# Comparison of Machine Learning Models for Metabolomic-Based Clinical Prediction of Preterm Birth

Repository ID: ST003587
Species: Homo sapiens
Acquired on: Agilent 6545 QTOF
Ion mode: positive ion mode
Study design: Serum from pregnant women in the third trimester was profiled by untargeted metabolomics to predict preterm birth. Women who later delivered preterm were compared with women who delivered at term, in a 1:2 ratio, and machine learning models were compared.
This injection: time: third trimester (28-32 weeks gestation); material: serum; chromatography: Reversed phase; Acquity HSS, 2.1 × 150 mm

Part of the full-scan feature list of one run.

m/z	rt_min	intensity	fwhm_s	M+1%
256.820	0.92	2.7e3	4	-
258.817	0.92	1.3e3	4	-
154.058	0.92	1.2e3	7	-
432.692	0.92	9.8e2	3	-
376.927	0.92	9.4e2	6	-
374.733	0.92	8.6e2	3	-
80.947	0.92	3.1e3	8	-
254.823	0.92	2.1e3	4	-
316.774	0.92	5.8e2	3	-
370.739	0.92	5.6e2	4	-
204.055	0.93	1.9e3	9	19
279.142	0.93	1.6e3	2	-
198.862	0.93	1.5e3	4	-
318.968	0.93	1.4e3	7	-
340.046	0.93	1.2e3	9	-
423.184	0.93	8.3e2	2	-
312.781	0.93	6.8e2	4	-
338.050	0.93	4.0e3	9	-
152.068	0.93	3.1e3	12	-
160.035	0.93	7.9e2	5	-
263.008	0.93	5.3e2	7	-
196.864	0.94	1.6e3	4	-
82.944	0.94	9.1e2	9	-
378.924	0.94	9.0e2	6	-
283.162	0.94	8.9e2	3	-
494.841	0.94	7.6e2	4	-
346.145	0.94	5.3e2	2	-
224.042	0.94	5.2e2	5	-
305.206	0.95	3.3e3	6	16
320.965	0.95	9.3e2	6	-
228.170	0.95	3.0e3	4	-
214.141	0.95	2.4e3	3	-
261.216	0.95	1.3e3	6	-
332.166	0.96	2.1e3	3	-
376.156	0.96	7.2e2	3	-
357.233	0.96	6.5e2	2	-
365.299	0.96	6.1e2	4	-
276.216	0.96	2.0e3	5	-
162.050	0.96	7.3e2	3	-
342.212	0.97	1.9e3	5	19
